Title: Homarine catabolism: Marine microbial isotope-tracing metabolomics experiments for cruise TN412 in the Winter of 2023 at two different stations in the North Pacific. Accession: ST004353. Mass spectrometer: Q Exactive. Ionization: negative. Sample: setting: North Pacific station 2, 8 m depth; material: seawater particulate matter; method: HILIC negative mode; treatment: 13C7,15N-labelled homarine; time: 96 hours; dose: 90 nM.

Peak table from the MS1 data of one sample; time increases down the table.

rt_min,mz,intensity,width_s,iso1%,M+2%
4.95,61.998,1.1e5,192,-,-
4.95,123.030,5.6e4,8,-,-
4.99,293.176,6.1e4,28,-,-
5.01,67.029,2.5e5,44,-,-
5.01,79.029,1.2e5,52,-,-
5.02,110.035,4.7e5,43,-,-
5.02,124.051,4.1e5,43,-,-
5.02,122.035,4.0e5,47,-,-
5.02,146.071,3.2e5,36,9,11
5.02,108.056,3.1e5,52,-,-
5.02,107.024,3.0e5,52,-,-
5.02,138.066,3.0e5,43,-,-
5.02,108.019,2.3e5,19,-,-
5.02,202.073,1.5e5,46,-,-
5.02,161.046,1.4e5,38,-,-
5.02,84.019,1.3e5,39,-,-
5.02,104.024,1.2e5,10,-,-
5.02,114.019,1.2e5,32,-,-
5.02,98.035,1.2e5,17,-,-
5.02,210.078,1.1e5,24,-,-
5.02,84.044,1.1e5,54,-,-
5.02,100.039,1.1e5,44,-,-
5.02,151.062,9.3e4,17,-,-
5.02,188.094,9.2e4,43,-,-
5.02,122.071,8.9e4,38,-,-
5.02,191.057,7.5e4,25,-,-
5.02,201.089,7.2e4,41,-,-
5.02,227.105,6.0e4,54,-,-
5.02,143.035,6.0e4,28,-,-
5.02,112.051,5.4e4,17,-,-
5.02,119.048,5.3e4,30,-,-
5.04,173.083,2.3e5,47,-,-
5.04,198.078,2.1e5,46,-,-
5.04,162.078,1.7e5,43,-,-
5.04,123.067,1.5e5,13,-,-
5.04,189.089,5.9e4,40,-,-
5.04,218.105,5.5e4,36,-,-
5.04,115.050,5.2e4,45,-,-
5.04,159.030,4.8e4,14,-,-
5.05,178.073,4.4e4,17,-,-
5.07,187.081,4.7e4,18,-,-
5.08,237.089,7.3e4,21,-,-
5.08,137.071,6.4e4,25,-,-
5.08,255.100,6.4e4,14,-,-
5.08,223.074,6.3e4,5,-,-
5.08,197.083,5.4e4,30,-,-
5.08,170.047,5.2e4,17,-,-
5.08,164.065,5.0e4,10,-,-
5.08,207.088,4.8e4,25,-,-
5.10,133.059,1.2e5,33,-,-
5.10,63.999,8.2e4,63,-,-
5.11,61.005,5.9e4,19,-,-
5.11,129.091,5.8e4,16,-,-
5.13,196.062,7.5e4,39,-,-
5.13,252.100,4.5e4,26,-,-
5.14,215.093,5.5e4,21,-,-
5.14,99.055,5.0e4,13,-,-
5.16,134.071,2.2e5,42,-,-
5.16,152.046,9.1e4,46,-,-
5.16,228.089,8.5e4,24,-,-
5.16,137.046,7.2e4,50,-,-
5.16,64.018,5.2e4,5,-,-
5.16,200.057,5.1e4,53,-,-
5.16,123.030,4.7e4,5,-,-
5.16,199.170,4.2e4,8,-,-
5.18,61.017,3.3e5,11,-,-
5.18,203.093,8.7e4,30,-,-
5.19,160.062,1.4e5,36,-,-
5.19,169.051,7.7e4,44,-,-
5.19,103.029,6.3e4,35,-,-
5.19,205.073,6.3e4,35,-,-
5.19,266.089,4.3e4,12,-,-
5.19,135.038,4.2e4,6,-,-
5.21,112.039,5.3e4,46,-,-
5.22,135.043,9.4e4,28,-,-
5.24,159.067,4.6e5,44,11,-
5.24,86.024,3.1e5,31,-,-
5.24,172.062,2.5e5,53,-,-
5.24,99.019,1.9e5,53,-,-
5.24,216.089,1.3e5,53,-,-
5.24,95.060,1.2e5,42,-,-
5.24,151.050,7.1e4,49,-,-
5.24,172.051,5.5e4,23,-,-
5.24,110.024,5.4e4,24,-,-
5.24,131.060,5.2e4,41,-,-
5.24,211.912,4.9e4,19,-,-
5.24,180.077,4.8e4,20,-,-
5.24,158.054,4.6e4,5,-,-
5.25,89.013,1.9e5,11,-,-
5.25,114.935,6.3e4,54,-,-
5.25,148.112,4.5e4,12,-,-
5.27,157.015,3.0e5,35,-,-
5.27,93.033,2.3e5,83,-,-
5.27,210.059,2.3e5,16,-,-
5.27,214.080,1.9e5,103,-,-
5.27,112.998,9.8e4,16,-,-
5.27,93.019,8.8e4,6,-,-
5.27,68.024,8.3e4,8,-,-
5.27,157.007,6.8e4,5,-,-
5.27,96.019,6.7e4,14,-,-
